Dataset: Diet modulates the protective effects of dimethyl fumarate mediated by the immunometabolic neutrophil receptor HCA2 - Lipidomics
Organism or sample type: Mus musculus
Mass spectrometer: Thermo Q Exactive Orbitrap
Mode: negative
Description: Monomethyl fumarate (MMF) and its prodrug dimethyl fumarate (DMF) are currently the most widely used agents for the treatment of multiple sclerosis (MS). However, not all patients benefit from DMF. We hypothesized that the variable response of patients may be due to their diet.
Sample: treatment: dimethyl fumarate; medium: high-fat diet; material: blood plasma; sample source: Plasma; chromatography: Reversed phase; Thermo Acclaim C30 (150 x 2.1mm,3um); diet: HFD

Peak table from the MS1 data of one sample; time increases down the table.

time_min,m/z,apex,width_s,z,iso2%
1.29,1445.701,1.9e5,8,-,-
1.29,1491.728,1.8e5,10,-,-
1.29,1257.665,1.7e5,10,-,-
1.29,1390.746,1.6e5,13,-,-
1.29,366.020,1.3e5,8,-,-
1.29,357.838,1.0e5,8,-,-
1.33,327.072,7.8e4,16,-,-
1.37,1346.718,1.4e5,13,-,-
1.37,314.031,1.3e5,13,-,-
1.41,428.111,7.8e5,11,-,-
1.41,1397.772,5.9e5,11,-,-
1.41,367.105,5.3e5,11,-,-
1.41,298.978,4.2e5,11,-,-
1.41,366.985,4.1e5,8,-,-
1.41,351.021,4.1e5,8,-,-
1.41,316.041,4.1e5,11,-,-
1.41,414.096,4.0e5,11,-,-
1.41,450.118,3.9e5,11,-,-
1.41,373.003,3.3e5,8,-,-
1.41,281.139,3.2e5,11,-,-
1.41,418.999,3.1e5,8,-,-
1.41,352.997,2.7e5,8,-,-
1.41,512.268,2.3e5,11,-,-
1.41,466.088,2.3e5,11,-,-
1.41,393.255,2.2e5,11,-,-
1.41,412.116,2.0e5,11,-,-
1.41,354.994,1.9e5,8,-,-
1.41,434.973,1.6e5,10,-,-
1.41,269.075,1.2e5,10,-,-
1.41,368.984,8.4e4,10,-,-
1.46,347.003,4.2e5,25,1,37
1.46,273.073,2.2e5,12,-,-
1.46,361.202,2.2e5,10,-,-
1.46,496.274,1.9e5,13,-,-
1.46,313.119,1.4e5,8,-,-
1.46,343.212,1.4e5,10,-,-
1.46,333.023,1.3e5,8,-,-
1.46,359.188,1.0e5,15,-,-
1.46,643.104,1.0e5,16,-,-
1.46,388.977,7.2e4,17,-,-
1.51,439.246,5.6e5,12,1,28
1.51,283.155,3.8e5,19,1,-
1.51,449.275,3.2e5,12,-,-
1.51,779.365,2.3e5,13,-,-
1.51,619.142,1.6e5,10,-,-
1.51,363.218,1.4e5,10,-,-
1.51,731.035,1.3e5,16,-,-
1.51,483.152,1.0e5,11,-,-
1.51,659.072,8.9e4,18,-,-
1.51,321.137,6.9e4,11,-,-
1.51,301.008,6.5e4,39,-,-
1.51,605.156,6.1e4,24,-,-
1.55,331.122,9.9e4,10,-,-
1.55,345.207,9.3e4,11,-,-
1.55,334.126,9.2e4,16,-,-
1.55,740.993,8.8e4,8,-,-
1.55,403.270,8.4e4,14,-,-
1.55,709.053,8.4e4,16,-,-
1.55,496.304,7.4e4,11,-,-
1.55,256.015,7.0e4,16,-,-
1.55,674.034,7.0e4,26,-,-
1.55,283.110,6.8e4,6,-,-
1.55,325.202,5.9e4,14,-,-
1.55,768.995,5.2e4,15,-,-
1.55,671.103,5.1e4,26,-,-
1.55,719.009,5.0e4,26,-,-
1.55,328.159,4.1e4,11,-,-
1.58,407.280,5.7e5,11,1,-
1.58,331.191,2.3e5,8,-,-
1.58,556.326,2.2e5,11,-,-
1.58,427.170,1.5e5,14,-,-
1.58,711.146,1.5e5,8,-,-
1.58,703.041,1.3e5,16,1,-
1.58,405.264,8.7e4,11,-,-
1.58,401.254,8.6e4,11,-,-
1.58,649.120,7.4e4,16,-,-
1.58,295.109,7.4e4,11,-,-
1.58,580.325,7.0e4,11,-,-
1.58,346.056,6.5e4,32,-,-
1.58,505.317,5.1e4,13,-,-
1.58,693.084,4.8e4,18,-,-
1.62,497.167,5.1e5,16,1,8
1.62,365.023,2.9e5,11,-,-
1.62,309.041,1.6e5,11,-,-
1.62,687.069,1.3e5,18,-,-
1.62,367.020,1.1e5,11,-,-
1.62,713.144,1.1e5,11,-,-
1.62,725.022,1.0e5,13,-,-
1.62,498.930,1.0e5,13,-,-
1.62,705.328,8.4e4,11,-,-
1.62,680.050,7.5e4,36,-,-
1.62,327.217,7.1e4,16,-,-
1.62,305.142,6.1e4,11,-,-
1.62,315.136,6.1e4,11,-,-
1.62,627.138,5.8e4,15,-,-
1.62,520.304,4.3e4,12,-,-
1.65,315.041,5.9e5,63,-,-
1.65,341.999,4.0e5,60,1,-
1.65,309.171,1.4e5,12,-,-
1.65,438.213,1.3e5,10,-,-
1.65,419.079,1.1e5,11,-,-
1.65,803.149,8.4e4,10,-,-
1.65,252.161,7.6e4,10,-,-
1.65,681.056,7.1e4,33,-,-
1.65,635.112,6.2e4,13,-,-
1.65,1048.044,4.8e4,18,-,-
1.65,1070.026,4.6e4,17,-,-
1.65,673.453,3.9e4,15,-,-
1.69,395.244,3.9e5,12,1,-
1.69,293.176,2.3e5,15,1,-
1.69,313.238,2.1e5,25,1,-
1.69,431.220,1.9e5,12,1,-
1.69,637.110,9.3e4,13,-,-
1.69,295.155,6.5e4,10,-,-
1.69,639.107,6.2e4,16,-,-
1.69,544.305,6.1e4,11,-,-
1.69,696.018,5.2e4,35,-,-
1.69,718.003,5.2e4,24,-,-
1.69,343.973,4.8e4,35,-,-
1.72,300.005,4.4e5,50,-,-
1.72,761.355,2.1e5,13,1,21
1.72,604.326,9.0e4,10,-,-
1.72,511.183,4.9e4,13,-,-
1.76,257.176,1.7e5,11,-,-
1.76,267.114,1.3e5,10,1,-
1.76,491.338,6.3e4,13,-,-
1.76,457.213,4.4e4,10,-,-
1.79,420.218,1.5e5,13,1,-
1.79,349.238,8.9e4,10,1,-
1.79,341.197,6.4e4,12,-,-
1.79,263.165,5.7e4,16,-,-
1.79,539.305,5.4e4,12,-,-
1.79,731.110,4.9e4,15,-,-
1.81,281.176,1.5e5,14,1,-
1.81,269.176,7.3e4,14,-,-
1.81,484.268,6.4e4,8,-,-
1.81,410.201,5.7e4,10,-,-
1.81,590.163,5.5e4,12,-,-
1.81,729.113,5.5e4,12,-,-
1.81,348.233,4.5e4,10,-,-
1.81,720.156,4.0e4,12,-,-
1.83,658.068,8.3e4,40,-,-
1.83,356.190,6.0e4,11,-,-
1.83,693.136,5.9e4,14,1,84
1.83,478.199,5.3e4,10,-,-
1.83,691.139,4.7e4,13,-,-
1.83,718.158,3.9e4,8,-,-
1.86,445.296,7.4e4,13,1,-
1.88,343.063,8.1e4,11,-,-
1.88,323.186,4.8e4,11,-,-
1.88,685.289,4.3e4,18,-,-
1.92,499.285,5.8e4,12,-,-
1.92,655.444,5.3e4,24,1,-
1.92,534.284,4.4e4,12,-,-
1.95,283.192,4.9e5,12,1,-
1.95,295.191,2.3e5,12,1,-
1.95,311.223,1.2e5,28,-,-
1.95,687.318,7.3e4,12,1,-
1.95,414.232,6.8e4,9,1,-
1.95,403.066,4.9e4,12,-,-
1.95,578.310,4.2e4,11,-,-
1.97,277.181,1.5e5,9,1,-
1.97,377.106,5.6e4,8,-,-
1.97,785.140,5.1e4,12,-,-
1.97,350.126,4.6e4,10,-,-
1.97,787.136,4.4e4,10,-,-
2.00,297.153,6.4e5,11,1,3
2.00,321.207,6.1e4,16,-,-
2.03,309.207,1.2e5,21,1,-
2.03,710.980,9.1e4,41,1,-
2.05,485.069,1.1e5,13,1,-
2.15,550.294,8.4e4,11,1,-
2.15,479.284,4.1e4,9,1,-
2.18,610.316,1.4e5,11,1,-
2.18,547.958,3.9e4,25,-,-
2.21,309.174,5.1e5,10,1,-
2.21,315.254,2.4e5,13,1,-
2.21,285.207,1.2e5,13,1,-
2.21,586.315,1.1e5,11,1,-
2.21,688.998,5.4e4,40,-,-
2.21,526.294,5.4e4,10,-,-
2.21,661.277,4.0e4,8,-,-
2.24,501.301,9.8e4,13,-,-
2.24,327.180,5.9e4,14,-,-
2.24,420.243,5.1e4,7,-,-
2.26,536.300,1.6e5,22,-,-
2.26,643.289,1.4e5,8,1,-
2.26,379.156,7.5e4,11,-,-
2.26,690.002,4.0e4,10,-,-
2.29,630.303,2.1e5,10,1,-
2.29,277.217,1.1e5,11,-,-
2.29,986.275,1.0e5,10,1,-
2.29,479.338,8.0e4,10,-,-
2.29,360.221,5.3e4,5,-,-
2.32,452.278,5.5e5,11,1,-
2.32,687.277,2.8e5,10,1,-
2.32,580.287,9.4e4,10,-,-
2.32,698.291,8.4e4,10,-,-
2.37,353.200,5.1e5,10,1,-
2.37,619.236,1.1e5,10,-,-
2.40,421.226,1.3e5,8,-,-
2.43,429.300,6.3e5,9,-,-
2.43,680.318,5.1e5,9,-,-
2.52,507.272,7.4e5,14,-,-
2.57,293.177,5.4e5,22,-,-
2.68,466.293,8.0e5,9,-,-
2.68,554.302,5.7e5,16,-,-
2.83,552.329,6.8e5,14,-,-
2.83,492.309,2.1e5,11,-,-
2.83,344.004,1.3e5,11,-,-
2.92,401.085,8.1e5,11,-,-
2.92,1177.665,7.2e5,11,1,-
2.92,329.248,6.9e5,14,1,-
2.92,682.332,5.7e5,11,-,-
2.92,676.305,5.2e5,11,-,-
2.92,305.248,4.5e5,14,-,-
2.92,1581.006,3.5e5,11,-,-
2.92,1555.994,2.8e5,11,-,-
2.92,329.046,2.7e5,11,-,-
2.97,744.293,2.3e5,11,-,-
3.02,1239.624,3.0e5,18,-,-
3.12,481.256,7.1e5,18,-,-
3.18,1564.051,7.6e5,15,-,-
3.18,609.321,7.1e5,30,-,-
3.18,1112.696,5.1e5,16,1,-
3.18,1626.001,3.5e5,15,-,-
3.28,610.372,8.0e5,9,-,-
3.28,528.308,7.4e5,12,-,-
3.28,1162.725,6.7e5,9,-,-
3.28,641.377,4.3e5,12,-,-
3.34,702.320,5.4e5,12,-,-
3.34,1223.666,4.6e5,9,1,-
3.34,1197.652,4.0e5,15,-,-
3.38,546.280,2.6e5,11,-,-
3.38,1075.688,2.5e5,9,-,-
3.38,676.304,1.5e5,14,-,-
3.38,344.997,1.5e5,30,-,-
3.43,1926.171,3.2e5,14,1,52
3.43,1970.195,2.7e5,11,1,56
3.43,2014.222,2.4e5,14,1,-
3.48,524.335,6.7e5,14,1,-
3.48,653.406,6.5e5,11,1,-
3.48,464.314,6.0e5,14,1,-
3.48,1882.144,3.4e5,14,1,48
3.48,307.264,1.3e5,11,-,-
3.48,300.005,9.9e4,33,-,-
3.48,496.304,7.0e4,11,-,-
3.52,1794.094,3.7e5,17,1,43
3.52,1838.119,3.1e5,20,1,61
3.52,1750.070,2.9e5,16,1,68
3.52,701.427,2.7e5,11,1,-
3.52,691.398,2.1e5,11,1,-
3.52,745.453,1.7e5,11,-,-
3.52,660.349,1.4e5,11,-,-
3.52,347.295,6.2e4,14,-,-
3.57,1706.044,2.8e5,19,1,53
3.57,594.339,1.3e5,11,1,-
3.57,642.378,1.2e5,11,-,-
3.57,582.356,1.0e5,11,-,-
3.57,562.315,4.4e4,11,-,-
3.62,1662.019,2.8e5,19,1,43
3.62,1617.993,1.8e5,17,1,50
3.62,1573.965,1.5e5,19,1,32
3.62,463.291,1.4e5,19,1,-
3.62,662.326,9.2e4,11,-,-
3.62,598.373,6.5e4,19,-,-
3.62,377.246,5.7e4,11,-,-
3.62,504.271,5.5e4,14,-,-
3.62,730.313,4.6e4,11,-,-
3.62,981.148,4.4e4,11,-,-
3.66,602.162,7.4e5,22,1,7
3.66,1229.331,4.3e5,16,1,35
3.66,622.334,3.4e5,14,1,-
3.66,690.321,2.0e5,14,1,-
3.66,269.248,2.0e5,16,1,-
3.66,494.289,2.0e5,14,-,-
3.66,413.306,1.9e5,11,-,-
3.66,1529.939,1.4e5,14,1,-
3.66,758.309,1.2e5,14,-,-
3.66,818.124,9.5e4,14,-,-
3.66,1485.914,8.6e4,14,1,-
3.66,568.177,7.8e4,22,1,-
3.66,1123.509,7.4e4,11,-,-
3.66,826.296,6.8e4,11,-,-
3.66,540.161,6.6e4,19,1,-
3.66,676.163,5.2e4,22,-,-
3.66,1227.337,4.9e4,14,1,-
3.66,490.329,4.9e4,16,-,-
3.66,1289.388,4.8e4,14,-,-
3.66,632.172,4.6e4,14,-,-
3.66,511.158,4.3e4,11,-,-
3.66,959.166,4.2e4,11,-,-
3.70,682.150,3.1e5,19,1,-
3.70,750.137,2.5e5,22,1,-
3.70,438.299,2.0e5,11,-,-
3.70,674.184,1.7e5,22,1,-
3.70,658.173,1.6e5,19,1,-
3.70,674.220,1.4e5,22,1,-
3.70,636.144,8.0e4,16,-,-
3.70,586.166,7.0e4,22,-,-
3.70,624.144,6.9e4,11,-,-
3.70,297.243,6.9e4,24,-,-
3.70,585.159,5.4e4,22,-,-
3.70,672.121,5.3e4,14,-,-
3.70,453.263,5.3e4,14,-,-
3.70,600.167,5.2e4,16,-,-
3.70,886.113,5.0e4,11,-,-
3.70,650.140,4.8e4,14,-,-
3.70,1245.326,4.6e4,14,1,90
3.70,732.133,4.6e4,11,-,-
3.70,699.079,3.8e4,11,-,-
3.75,680.057,6.0e5,11,-,-
3.75,580.362,4.1e5,16,1,-
3.75,667.308,3.5e5,11,-,-
3.75,520.341,2.7e5,13,1,-
3.75,466.294,1.6e5,16,-,-
3.75,735.296,1.4e5,8,-,-
3.75,271.228,1.3e5,13,-,-
3.75,391.285,9.8e4,22,1,-
3.75,618.377,8.0e4,11,-,-
3.75,524.299,7.4e4,16,-,-
3.75,311.168,6.7e4,34,-,-
3.75,988.286,5.7e4,8,-,-
3.75,600.389,5.3e4,14,-,-
3.80,557.108,5.2e5,11,-,-
3.80,485.069,4.9e5,11,-,-
3.80,462.299,2.9e5,13,-,-
3.80,390.268,1.9e5,8,-,-
3.80,313.238,1.9e5,11,-,-
3.80,489.307,1.1e5,16,-,-
3.80,463.343,6.7e4,27,-,-
3.80,558.356,5.4e4,13,-,-
3.84,1137.527,3.6e5,14,-,-
3.84,694.429,1.9e5,12,-,-
3.84,419.317,1.9e5,27,-,-
3.84,439.285,1.2e5,8,-,-
3.84,295.264,7.9e4,11,-,-
3.84,509.384,5.4e4,14,-,-
3.89,1363.674,5.0e5,24,1,-
3.89,393.301,2.6e5,12,-,-
3.89,1431.662,1.9e5,24,-,-
3.89,373.311,1.9e5,12,-,-
3.89,1217.672,1.9e5,24,1,-
3.89,1244.685,1.5e5,9,-,-
3.89,1458.710,1.3e5,24,-,-
3.89,680.375,1.2e5,9,-,-
3.89,868.363,1.1e5,9,-,-
3.89,405.189,1.0e5,12,-,-
3.89,417.301,9.0e4,11,-,-
3.89,605.441,6.1e4,8,-,-
3.89,294.179,4.7e4,14,-,-
3.93,840.312,3.1e5,9,-,-
3.93,644.393,2.7e5,9,-,-
3.93,535.400,2.2e5,26,-,-
3.93,626.321,1.8e5,26,-,-
3.93,1309.704,1.3e5,24,-,-
3.95,1819.048,5.4e5,23,1,61
3.95,1887.035,3.2e5,20,1,51
3.95,1673.046,2.5e5,15,-,-
3.95,1221.681,2.3e5,18,-,-
3.95,2479.373,2.0e5,12,-,-
3.95,1203.739,1.6e5,18,-,-
3.95,1768.047,1.6e5,18,1,-
3.95,1289.667,1.2e5,20,-,-
3.98,558.332,6.8e5,17,1,46
3.98,509.288,5.8e5,9,-,-
3.98,2797.760,4.0e5,12,1,-
3.98,1031.703,3.3e5,9,-,-
3.98,1605.056,2.8e5,12,1,99
3.98,2197.401,2.6e5,12,-,-
3.98,867.360,2.6e5,23,-,-
3.98,325.184,2.3e5,32,-,-
3.98,1175.686,2.2e5,15,1,75
3.98,1241.715,1.9e5,24,-,-
3.98,1632.086,1.7e5,9,-,-
4.03,1105.740,5.7e5,12,1,-
4.03,1081.697,5.4e5,12,1,48
4.03,2342.403,3.9e5,15,1,89
4.03,508.390,3.9e5,9,-,-
4.03,437.266,3.3e5,11,-,-
4.03,1063.691,3.0e5,17,1,-
4.03,585.351,2.9e5,20,-,-
4.03,465.357,2.5e5,17,-,-
4.03,1173.729,2.5e5,17,1,-
4.03,1135.751,2.4e5,12,1,-
4.03,1108.715,2.2e5,18,-,-
4.03,309.279,2.0e5,15,-,-
4.03,568.722,1.9e5,12,-,-
4.03,568.010,1.9e5,15,-,-
4.03,1701.065,1.8e5,12,-,-
4.03,816.540,1.6e5,23,-,-
4.03,419.256,1.3e5,19,-,-
4.09,1595.019,5.8e5,15,-,-
4.09,1061.678,3.9e5,15,1,-
4.09,1149.683,3.7e5,23,1,55
4.09,1390.723,3.3e5,17,1,-
4.09,850.520,2.0e5,15,-,-
4.09,1664.014,1.8e5,15,-,-
4.09,718.446,1.5e5,10,-,-
4.09,1272.729,1.4e5,24,-,-
